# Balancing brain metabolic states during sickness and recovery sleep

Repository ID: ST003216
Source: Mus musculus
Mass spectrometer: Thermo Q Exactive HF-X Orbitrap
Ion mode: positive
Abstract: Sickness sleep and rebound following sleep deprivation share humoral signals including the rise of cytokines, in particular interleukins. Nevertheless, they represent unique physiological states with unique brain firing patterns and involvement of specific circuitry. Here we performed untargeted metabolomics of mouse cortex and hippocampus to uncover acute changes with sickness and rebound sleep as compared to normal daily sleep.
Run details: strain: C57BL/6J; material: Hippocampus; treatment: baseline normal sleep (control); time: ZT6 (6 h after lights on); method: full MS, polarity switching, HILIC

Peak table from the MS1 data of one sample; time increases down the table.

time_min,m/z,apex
0.14,98.071,1.4e6
0.14,112.087,9.8e5
0.14,85.076,8.5e5
0.14,110.071,6.6e5
0.14,122.071,6.2e5
0.14,97.076,4.8e5
0.14,140.082,4.7e5
0.14,113.071,4.7e5
0.14,84.056,4.6e5
0.14,137.082,4.3e5
0.14,103.087,3.6e5
0.14,136.087,3.6e5
0.14,163.098,3.3e5
0.17,239.139,4.6e6
0.19,212.089,3.1e5
0.27,85.076,1.6e6
0.31,112.087,7.4e5
0.31,111.092,3.0e5
0.33,124.097,1.8e6
0.33,110.071,4.1e5
0.35,97.076,3.8e5
0.35,103.087,3.3e5
0.40,194.085,4.7e6
0.46,212.089,3.1e5
0.55,212.090,2.6e5
0.61,111.080,3.1e5
0.67,85.076,1.6e6
0.67,103.087,3.5e5
0.67,212.121,2.6e5
0.69,239.139,4.6e6
0.71,194.085,4.9e6
0.84,86.060,1.1e6
0.86,85.076,1.4e6
0.88,212.089,3.2e5
0.95,212.098,7.7e5
0.95,212.102,3.4e5
1.01,98.071,1.3e6
1.01,85.076,1.1e6
1.01,112.087,7.4e5
1.01,110.071,6.8e5
1.01,103.087,5.2e5
1.01,122.071,4.4e5
1.01,111.092,2.8e5
1.01,137.082,2.5e5
1.05,86.060,1.0e6
1.20,194.085,5.2e6
1.20,85.076,1.7e6
1.20,98.071,1.6e6
1.20,110.071,9.8e5
1.20,112.087,9.1e5
1.20,103.087,6.2e5
1.20,97.076,5.8e5
1.20,122.071,5.1e5
1.20,126.103,4.9e5
1.20,140.082,3.7e5
1.20,136.087,2.8e5
1.20,137.082,2.7e5
1.22,867.517,2.8e5
1.24,475.297,2.4e6
1.24,577.519,1.9e6
1.24,884.543,1.8e6
1.24,492.323,1.2e6
1.24,603.534,4.5e5
1.24,419.234,4.4e5
1.24,766.559,4.2e5
1.24,692.522,3.1e5
1.24,290.189,2.9e5
1.24,860.542,2.8e5
1.24,337.274,2.7e5
1.24,710.319,2.7e5
1.24,440.267,2.7e5
1.24,816.575,2.5e5
1.26,627.535,3.9e6
1.26,515.290,1.7e6
1.26,599.503,1.7e6
1.26,812.543,1.2e6
1.26,651.534,9.7e5
1.26,880.512,8.5e5
1.26,834.528,8.3e5
1.26,352.297,7.1e5
1.26,92.948,4.1e5
1.26,82.989,3.6e5
1.26,434.780,3.4e5
1.26,810.528,3.0e5
1.26,263.008,2.9e5
1.26,416.268,2.5e5
1.28,788.543,1.6e6
1.28,339.289,1.5e6
1.28,790.559,1.4e6
1.28,904.591,1.3e6
1.28,625.519,1.3e6
1.28,551.334,1.0e6
1.28,762.528,6.1e5
1.28,902.575,5.2e5
1.28,840.575,5.1e5
1.28,887.564,4.9e5
1.28,469.329,4.7e5
1.28,322.274,4.2e5
1.28,876.559,3.9e5
1.28,605.550,3.9e5
1.28,557.287,3.6e5
1.28,618.376,3.4e5
1.28,808.512,2.9e5
1.28,856.511,2.6e5
1.28,360.256,2.5e5
1.30,548.334,2.1e6
1.30,532.340,8.9e5
1.30,504.308,8.8e5
1.30,347.170,8.2e5
1.30,346.274,7.7e5
1.30,530.324,6.6e5
1.30,449.148,4.6e5
1.30,644.392,3.5e5
1.30,574.314,2.8e5
1.30,511.303,2.5e5
1.31,520.303,9.3e5
1.31,562.350,8.9e5
1.31,295.190,5.8e5
1.31,604.359,4.2e5
1.31,544.340,3.4e5
1.31,588.365,3.2e5
1.31,546.355,3.0e5
1.31,285.242,2.8e5
1.31,628.397,2.5e5
1.31,572.371,2.5e5
1.33,159.077,4.2e6
1.33,107.049,1.5e6
1.33,299.162,8.6e5
1.33,293.191,7.3e5
1.33,546.319,7.1e5
1.33,297.242,6.4e5
1.33,271.227,5.8e5
1.33,840.553,5.0e5
1.33,560.334,4.9e5
1.33,812.522,4.2e5
1.33,554.307,3.8e5
1.33,253.216,2.6e5
1.33,311.258,2.6e5
1.35,774.542,5.7e6
1.35,750.544,4.5e6
1.35,766.538,4.3e6
1.35,752.559,4.0e6
1.35,790.538,3.8e6
1.35,728.558,3.1e6
1.35,740.522,2.9e6
1.35,724.527,2.2e6
1.35,744.554,2.2e6
1.35,702.543,1.7e6
1.35,780.590,9.6e5
1.35,718.537,8.9e5
1.35,796.585,7.4e5
1.35,315.195,6.7e5
1.35,836.522,4.9e5
1.35,340.293,4.7e5
1.35,295.226,4.6e5
1.35,726.544,4.6e5
1.35,738.506,4.3e5
1.35,623.503,4.1e5
1.35,271.154,3.7e5
1.37,79.495,4.7e6
1.37,663.453,3.7e6
1.37,363.191,3.6e6
1.37,259.169,3.6e6
1.37,621.310,3.3e6
1.37,79.496,3.2e6
1.37,178.617,2.7e6
1.37,610.184,2.1e6
1.37,178.868,1.2e6
1.37,680.480,1.1e6
1.37,205.122,8.9e5
1.37,79.607,8.3e5
1.37,417.158,6.0e5
1.37,118.296,4.6e5
1.39,107.049,4.4e6
1.39,462.146,3.3e6
1.39,445.120,3.2e6
1.39,178.615,3.2e6
1.39,531.274,2.0e6
1.39,712.453,1.9e6
1.39,141.066,1.6e6
1.39,455.181,1.5e6
1.39,638.336,1.5e6
1.39,178.866,1.4e6
1.39,746.458,1.3e6
1.39,657.374,1.3e6
1.39,371.101,1.1e6
1.39,429.088,1.1e6
1.39,219.174,1.0e6
1.39,548.300,9.0e5
1.39,593.441,8.8e5
1.39,601.312,8.1e5
1.39,597.556,7.4e5
1.39,419.315,6.9e5
1.39,355.070,6.8e5
1.39,219.170,5.1e5
1.39,255.159,4.2e5
1.41,490.402,2.7e6
1.41,742.636,2.3e6
1.41,391.284,1.9e6
1.41,420.253,1.5e6
